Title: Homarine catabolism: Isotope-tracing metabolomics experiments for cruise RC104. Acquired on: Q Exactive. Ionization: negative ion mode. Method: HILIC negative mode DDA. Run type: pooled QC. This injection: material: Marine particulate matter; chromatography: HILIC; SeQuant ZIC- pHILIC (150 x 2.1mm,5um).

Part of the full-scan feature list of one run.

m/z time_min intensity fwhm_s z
149.0444 11.06 2.6e4 35 -
65.9972 11.06 2.4e4 18 -
186.8500 11.06 2.1e4 13 -
228.9522 11.06 2.0e4 17 -
123.7127 11.06 1.4e4 14 -
65.0132 11.08 7.3e4 16 -
227.8093 11.08 5.8e4 22 -
163.0615 11.08 5.8e4 13 -
68.0129 11.08 5.4e4 12 -
118.0398 11.08 5.1e4 15 -
61.0170 11.08 5.0e4 19 -
124.0504 11.08 4.5e4 14 -
90.0084 11.08 3.4e4 7 -
95.0238 11.08 3.3e4 29 -
236.1135 11.08 3.3e4 12 -
61.9980 11.08 3.0e4 21 -
66.0085 11.08 2.9e4 17 -
204.8567 11.08 2.3e4 30 -
172.0274 11.08 2.2e4 18 -
189.0775 11.08 2.0e4 34 -
133.0395 11.08 1.9e4 12 -
288.1032 11.08 1.8e4 14 -
84.0190 11.08 1.7e4 26 -
113.0344 11.08 1.7e4 11 -
152.0455 11.08 1.6e4 24 -
96.0554 11.08 1.6e4 22 -
173.0817 11.08 1.5e4 29 -
187.0615 11.08 1.5e4 11 -
190.8762 11.10 7.2e4 45 -
207.8460 11.10 3.7e4 31 -
116.0026 11.10 3.3e4 8 -
318.7345 11.10 2.2e4 14 -
186.9238 11.10 1.7e4 7 -
170.8808 11.10 1.7e4 29 -
286.1061 11.12 4.6e4 15 -
223.8152 11.12 4.3e4 19 -
215.8592 11.12 2.7e4 28 -
166.9269 11.12 2.3e4 14 -
61.0258 11.12 2.1e4 103 -
100.0391 11.12 1.6e4 22 -
230.9492 11.12 1.4e4 9 -
214.8585 11.14 9.1e4 54 -
212.8612 11.14 7.0e4 46 -
159.0667 11.14 5.1e4 8 -
189.8798 11.14 4.1e4 32 -
116.0341 11.14 2.6e4 83 -
320.7316 11.14 2.0e4 23 -
61.9780 11.14 1.5e4 16 -
119.0238 11.14 1.4e4 16 -
138.0184 11.14 1.4e4 9 -
225.8122 11.16 7.5e4 24 -
96.9532 11.16 5.3e4 14 -
205.8490 11.16 2.8e4 33 -
192.8734 11.16 2.4e4 34 -
250.8355 11.16 2.1e4 14 -
118.0497 11.16 2.1e4 20 -
248.8384 11.16 1.7e4 9 -
300.7683 11.16 1.5e4 12 -
284.7996 11.16 1.4e4 24 -
61.0008 11.18 8.9e4 9 -
208.8424 11.18 8.8e4 33 -
187.8827 11.18 4.2e4 38 -
184.8933 11.18 3.9e4 32 -
202.8596 11.18 1.9e4 31 -
97.9727 11.18 1.7e4 19 -
204.8481 11.21 8.8e4 31 -
211.2790 11.21 2.7e4 31 -
96.7224 11.21 2.1e4 14 -
213.8620 11.21 2.1e4 22 -
173.8282 11.21 1.8e4 20 -
307.8435 11.21 1.5e4 9 -
101.0344 11.21 1.3e4 6 -
130.8964 11.23 2.8e4 10 -
76.9576 11.23 1.3e4 23 -
96.9532 11.25 5.0e4 6 -
172.9101 11.25 3.7e4 57 -
110.9332 11.27 5.9e4 47 -
95.9564 11.27 4.5e4 30 -
171.8311 11.27 4.2e4 17 -
145.0509 11.29 9.5e4 6 -
186.8905 11.29 3.4e4 12 -
96.9208 11.29 3.2e4 6 -
115.0388 11.29 2.9e4 37 -
282.8024 11.29 1.8e4 15 -
212.9058 11.29 1.8e4 18 -
149.0459 11.29 1.7e4 23 -
264.8364 11.29 1.7e4 14 -
61.0037 11.29 1.4e4 30 -
166.8339 11.31 6.0e4 16 -
212.0185 11.31 2.0e4 10 -
242.8843 11.31 1.5e4 11 -
166.8358 11.32 5.1e4 23 -
246.8701 11.32 2.9e4 12 -
168.8312 11.32 2.6e4 9 -
209.9484 11.32 2.4e4 7 -
96.9862 11.32 2.0e4 16 -
244.8729 11.32 1.6e4 24 -
266.8335 11.32 1.4e4 13 -
143.0340 11.32 1.3e4 53 -
226.9066 11.34 4.4e4 16 -
227.9073 11.34 2.4e4 6 -
230.9010 11.34 2.3e4 11 -
158.8457 11.37 6.7e4 20 -
151.9502 11.37 5.2e4 18 -
228.9039 11.37 4.9e4 16 -
161.8414 11.37 4.5e4 11 -
166.8322 11.37 3.7e4 7 -
292.0722 11.37 3.4e4 10 -
174.8272 11.37 2.8e4 26 -
153.9474 11.37 2.5e4 17 -
154.9441 11.37 1.9e4 17 -
152.9467 11.39 9.6e4 16 -
136.8620 11.39 9.5e4 21 -
214.0812 11.39 7.7e4 74 -
208.9405 11.39 6.2e4 9 -
201.8014 11.39 5.9e4 11 -
166.9270 11.39 5.0e4 11 -
243.0983 11.39 3.3e4 16 -
168.9243 11.39 2.7e4 11 -
94.9628 11.39 2.6e4 8 -
193.8149 11.39 2.4e4 9 -
242.0796 11.39 2.3e4 14 -
143.0704 11.39 1.8e4 8 -
211.9385 11.39 1.3e4 8 -
210.9379 11.41 3.6e4 10 -
224.9181 11.41 2.7e4 8 -
138.8591 11.41 2.0e4 15 -
209.9413 11.41 1.9e4 11 -
190.9422 11.41 1.7e4 5 -
85.0282 11.43 4.5e4 27 -
121.0283 11.43 3.6e4 15 -
197.0214 11.43 1.7e4 16 -
140.9182 11.43 1.6e4 22 -
157.0106 11.43 1.3e4 10 -
129.0182 11.46 8.5e4 21 -
71.0125 11.46 4.0e4 31 -
237.0016 11.46 2.0e4 8 -
90.9321 11.46 1.5e4 8 -
318.0957 11.48 7.5e4 14 -
61.1149 11.48 5.5e4 9 -
141.0033 11.48 2.0e4 11 -
142.9161 11.48 1.7e4 25 -
157.0609 11.48 1.5e4 10 -
171.0055 11.50 7.0e4 16 -
116.9273 11.50 6.3e4 112 -
113.0232 11.50 3.1e4 18 -
152.9702 11.50 2.4e4 21 -
256.0952 11.50 2.0e4 18 -
154.9462 11.50 1.8e4 7 -
65.9972 11.50 1.8e4 7 -
116.0242 11.50 1.6e4 7 -
105.9881 11.50 1.5e4 31 -
194.9051 11.50 1.4e4 10 -
152.0454 11.50 1.3e4 9 -
101.0231 11.52 3.4e4 21 -
96.9835 11.52 2.9e4 26 -
163.9864 11.52 2.4e4 13 -
82.9528 11.52 2.3e4 28 -
194.9693 11.52 1.9e4 66 -
248.9730 11.52 1.6e4 21 -
110.0428 11.54 1.4e4 45 -
211.7863 11.54 1.2e4 36 -
95.9748 11.57 6.9e4 26 -
172.9570 11.57 3.7e4 17 -
94.9629 11.57 3.2e4 22 -
157.9969 11.57 2.8e4 22 -
232.9521 11.57 1.3e4 14 -
157.0001 11.58 2.1e4 53 -
165.0395 11.58 1.6e4 15 -
293.1758 11.60 1.9e4 42 -
221.4384 11.60 1.8e4 10 -
123.9008 11.63 5.2e4 185 -
106.9424 11.63 2.1e4 53 -
161.0448 11.63 1.4e4 29 -
211.0665 11.63 1.3e4 13 -
61.1150 11.65 7.2e4 11 -
121.0282 11.65 6.7e4 10 -
211.2787 11.65 4.2e4 13 -
129.0546 11.65 1.9e4 32 -
280.1037 11.65 1.7e4 19 -
284.2674 11.65 1.6e4 129 -
215.0823 11.65 1.6e4 13 -
287.1248 11.65 1.2e4 12 -
61.0166 11.67 9.9e4 9 -
135.9815 11.67 3.6e4 159 -
212.2366 11.67 2.5e4 14 -
102.9874 11.67 1.7e4 40 -
144.9743 11.67 1.4e4 22 -
134.9874 11.67 1.3e4 54 -
212.0257 11.67 1.2e4 20 -
211.9116 11.69 3.9e4 12 -
154.0863 11.69 1.4e4 47 -
107.0431 11.71 6.8e4 18 -
171.0667 11.71 6.6e4 23 -
95.0238 11.71 5.8e4 20 -
107.0238 11.71 5.6e4 19 -
147.0665 11.71 5.4e4 24 -
162.0663 11.71 3.9e4 26 -
202.0727 11.71 2.6e4 5 -
120.0191 11.71 2.3e4 5 -
